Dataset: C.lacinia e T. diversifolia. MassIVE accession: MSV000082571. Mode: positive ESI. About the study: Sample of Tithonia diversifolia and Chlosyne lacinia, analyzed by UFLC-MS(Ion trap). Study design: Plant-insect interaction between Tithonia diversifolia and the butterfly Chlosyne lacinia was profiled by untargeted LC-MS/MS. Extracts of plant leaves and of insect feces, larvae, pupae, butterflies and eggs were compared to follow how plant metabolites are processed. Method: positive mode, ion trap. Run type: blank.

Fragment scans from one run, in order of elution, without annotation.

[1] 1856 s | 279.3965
Mass: 219.122 149.105 201.108 205.179 173.226 204.989 259.179 194.148 261.259
Abundance: 100.0 52.2 17.2 8.5 6.9 6.9 6.7 6.1 4.1

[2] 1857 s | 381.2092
Mass: 243.158 261.209 215.168 197.166 199.180 275.222 181.212 157.154 205.184 225.179 187.178 247.185 201.154 159.177 363.186 149.121 219.211 221.223 133.089 279.283 169.165 165.119 163.144 257.086 112.993 313.135 145.160 161.174 244.982 257.315 229.290 233.148 251.117 173.086 235.273 151.054
Abundance: 100.0 95.3 63.5 59.7 47.4 36.5 26.4 24.0 21.2 21.0 20.8 20.4 15.0 14.1 11.6 11.2 10.9 10.9 9.2 9.1 8.8 8.6 8.5 8.2 8.1 7.7 7.2 6.6 6.0 5.6 5.0 5.0 4.9 4.8 4.8 4.6

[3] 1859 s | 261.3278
Mass: 243.176 215.206 199.176 197.132 173.083 203.179 169.214 233.180 187.240 242.273 189.242 155.179 201.210 157.117 225.148 175.054 184.117 188.242
Abundance: 100.0 69.9 23.9 17.3 15.3 11.6 11.4 10.1 8.8 7.6 7.1 6.9 5.9 5.6 5.5 5.3 5.1 4.7

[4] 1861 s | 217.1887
Mass: 175.046 187.148 176.218 175.992 165.991
Abundance: 100.0 44.3 44.0 42.1 22.5

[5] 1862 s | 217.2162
Mass: 174.979 141.273 164.023 199.273 170.242 81.135
Abundance: 100.0 51.0 45.4 32.6 26.7 24.1

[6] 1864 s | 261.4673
Mass: 215.211 243.130 197.158 203.173 216.117 225.132 243.302 243.836 173.154 199.185 168.961 184.148 186.992 147.117
Abundance: 100.0 66.6 26.2 19.7 12.9 12.5 11.5 8.2 8.1 8.0 6.0 5.1 4.7 4.4

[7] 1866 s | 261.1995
Mass: 243.179 215.207 197.202 188.062 173.180 219.063 201.099 199.156 225.183 175.992 184.148 205.149 224.929
Abundance: 100.0 92.5 33.7 18.0 16.1 13.7 12.3 10.0 7.4 4.8 4.3 4.3 4.1

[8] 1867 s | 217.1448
Mass: 175.038 193.010 198.117 174.211 197.210
Abundance: 100.0 53.9 25.3 20.4 13.4

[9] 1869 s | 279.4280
Mass: 219.126 149.101 201.144 205.076 233.086
Abundance: 100.0 21.2 13.5 11.2 6.2

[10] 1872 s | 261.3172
Mass: 215.177 243.166 199.069 203.140 197.150 171.180 187.222 147.086
Abundance: 100.0 97.3 16.7 14.2 10.8 9.9 5.2 4.1

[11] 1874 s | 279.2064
Mass: 219.146 149.153 205.138 201.102 261.205 161.086 243.273 173.167 159.148
Abundance: 100.0 38.7 14.0 8.9 6.4 6.1 5.5 5.5 4.9

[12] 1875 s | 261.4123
Mass: 243.201 215.166 201.178 199.197 203.206 197.154 187.174 233.184 194.023 169.160 171.158 173.125 214.869 225.207 181.117 175.997 202.961 107.117 219.179
Abundance: 100.0 58.9 23.4 19.5 18.2 16.6 14.7 13.1 12.7 12.6 12.1 10.1 8.3 7.8 7.5 6.2 5.8 5.7 4.2

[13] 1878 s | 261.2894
Mass: 243.141 215.191 225.163 199.215 175.151 201.115 217.211 176.117 197.141 244.179 173.148 181.086 155.117
Abundance: 100.0 68.7 24.1 19.2 14.3 13.3 11.6 7.8 6.5 5.6 5.0 4.8 4.3

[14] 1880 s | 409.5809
Mass: 332.285 342.180 282.899 339.304 350.836 367.177
Abundance: 100.0 25.1 21.9 19.0 14.0 4.3

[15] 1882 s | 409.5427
Mass: 332.264 243.242 364.278 331.005 339.382 366.367 346.961 353.241
Abundance: 100.0 73.6 52.9 35.2 35.2 33.4 24.5 12.7

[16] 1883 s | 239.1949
Mass: 177.179 151.121 215.055 221.086 218.211 195.213 194.995 170.992 196.929 210.991
Abundance: 100.0 91.4 71.8 66.8 53.8 50.3 42.0 35.7 26.3 18.8

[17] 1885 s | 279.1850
Mass: 219.140 149.146 219.249 222.992 204.951 256.117 201.094 188.180 261.305 205.172 173.148 211.148
Abundance: 100.0 23.6 12.9 10.7 9.9 9.9 9.5 7.9 7.2 5.6 5.2 5.0

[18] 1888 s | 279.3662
Mass: 219.067 149.151 201.159 243.105
Abundance: 100.0 33.1 14.4 8.3

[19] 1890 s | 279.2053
Mass: 219.157 149.145 205.112 201.161 242.805 223.185 190.242 222.242 261.148 264.273 247.273
Abundance: 100.0 84.5 39.4 14.1 9.8 9.2 8.8 5.9 5.5 4.5 4.2

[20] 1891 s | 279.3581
Mass: 219.120 149.115 201.175 205.212
Abundance: 100.0 18.2 11.1 10.8

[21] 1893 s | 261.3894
Mass: 215.155 243.220 225.065 199.236 203.179 197.210 171.211 219.961 145.148 201.025 201.243
Abundance: 100.0 81.8 20.8 19.4 18.6 14.8 10.4 7.1 6.4 6.2 6.0

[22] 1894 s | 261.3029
Mass: 215.185 243.164 197.248 171.210 173.086 201.152 185.182 187.085
Abundance: 100.0 92.7 17.1 14.7 10.5 9.6 7.0 4.6

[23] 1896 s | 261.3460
Mass: 243.166 215.162 201.182 233.194 203.157 183.125 225.199 175.177 199.254 217.148 189.148 259.242
Abundance: 100.0 74.3 14.3 11.0 10.2 10.1 9.5 8.4 6.2 5.7 5.1 4.1

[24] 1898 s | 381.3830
Mass: 243.142 261.200 197.179 215.156 225.189 181.207 275.195 169.113 233.249 165.144 279.225 187.172 201.128 199.171 185.055 183.217 133.148 217.169 229.242 293.218 156.148 163.167 205.110 243.296 175.165 251.179 265.242 179.097 218.992 313.023
Abundance: 100.0 52.9 49.8 42.5 41.8 34.4 27.4 21.9 21.4 20.2 18.0 17.8 17.5 12.7 11.4 10.1 9.9 8.5 7.9 7.0 6.5 6.3 6.1 6.1 6.0 5.6 5.5 5.4 4.9 4.6

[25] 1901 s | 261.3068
Mass: 215.189 243.140 197.171 199.219 201.176 225.161 193.023 187.077 230.148 203.165 176.023 244.117
Abundance: 100.0 93.1 16.5 16.2 15.6 14.7 9.9 8.9 7.1 6.0 5.2 4.2

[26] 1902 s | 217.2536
Mass: 157.242 85.336 134.055 198.149 81.207
Abundance: 100.0 53.8 50.2 44.2 17.4

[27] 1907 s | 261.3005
Mass: 215.192 243.217 203.179 145.144 175.105 225.180 189.148 173.163 233.179 201.178 217.181 197.164
Abundance: 100.0 99.4 18.0 16.5 13.8 13.2 11.5 11.4 10.8 7.0 6.5 4.6

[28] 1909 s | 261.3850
Mass: 243.171 215.180 201.141 197.233 219.086 125.086 159.193 225.075 194.086 171.085
Abundance: 100.0 75.5 42.8 21.0 13.5 12.1 9.7 7.4 5.1 4.5

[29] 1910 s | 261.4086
Mass: 243.187 215.190 225.171 173.195 219.124 181.148 175.211 217.179 203.132 234.086 233.054 242.148 220.086 201.167
Abundance: 100.0 71.2 16.5 15.1 14.3 6.6 6.2 6.1 6.1 5.3 5.2 4.8 4.7 4.4

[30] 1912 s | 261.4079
Mass: 215.196 243.189 199.141 201.241 206.138 183.130 218.242 217.179 173.209 233.086 225.169
Abundance: 100.0 70.7 27.3 24.4 11.4 11.3 11.1 11.1 9.2 7.9 7.6

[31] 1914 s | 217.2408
Mass: 133.961 175.989
Abundance: 100.0 20.6

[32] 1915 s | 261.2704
Mass: 243.160 215.205 225.043 187.209 173.213 201.150 219.147 197.023
Abundance: 100.0 48.0 18.5 17.8 10.0 9.4 9.2 4.1

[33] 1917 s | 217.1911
Mass: 175.057 198.179 170.139 175.963
Abundance: 100.0 68.3 57.8 11.9

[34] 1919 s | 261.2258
Mass: 243.179 215.227 201.178 225.159 203.185 189.117 217.085 135.086 123.148
Abundance: 100.0 95.8 42.4 23.6 15.6 8.4 6.8 6.2 5.0

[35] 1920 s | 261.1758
Mass: 243.196 215.196 225.258 187.210 203.148 199.110 171.179 155.116
Abundance: 100.0 37.4 12.1 9.7 8.6 6.1 4.7 4.6

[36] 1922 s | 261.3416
Mass: 243.159 215.228 203.191 201.209 225.194 219.135 159.180 197.205 220.179 241.930
Abundance: 100.0 63.2 19.6 19.2 13.3 11.5 8.7 7.2 5.8 4.7

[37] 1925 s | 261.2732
Mass: 243.150 215.194 183.217 225.197 173.165 199.179 202.962 135.117 231.117 233.055 197.149
Abundance: 100.0 50.5 11.1 10.9 10.5 9.0 8.9 7.8 4.4 4.4 4.4

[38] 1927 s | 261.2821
Mass: 243.184 215.184 201.158 197.192 203.128 142.180 224.967 217.086 233.274 157.176 199.211 159.179 189.117 225.162 123.055 192.992
Abundance: 100.0 93.7 27.9 16.9 14.1 12.0 9.6 9.4 8.5 8.4 7.1 6.8 6.2 6.2 5.9 5.4

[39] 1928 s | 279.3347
Mass: 219.128 149.113 205.201 204.916 253.867 223.194 242.867 167.117
Abundance: 100.0 56.3 17.3 8.8 7.1 6.4 4.9 4.4

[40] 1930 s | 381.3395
Mass: 243.183 215.169 261.213 275.195 225.206 197.162 343.242 199.140 205.165 293.181 251.179 181.142 147.175 233.264 187.207 201.166 179.178 231.148 200.180 173.151 247.258 207.148 183.179 363.394 313.305 165.180 279.123 365.242 291.117 217.002 269.271 344.898 331.305 161.085 169.098 292.147
Abundance: 100.0 77.0 67.7 63.6 38.9 34.1 28.6 25.7 24.8 23.1 21.7 21.1 19.7 17.5 16.4 16.1 15.7 15.0 12.2 12.0 11.7 11.5 11.2 10.3 9.7 9.3 8.8 7.3 6.8 6.1 5.4 5.1 5.0 4.4 4.4 4.1
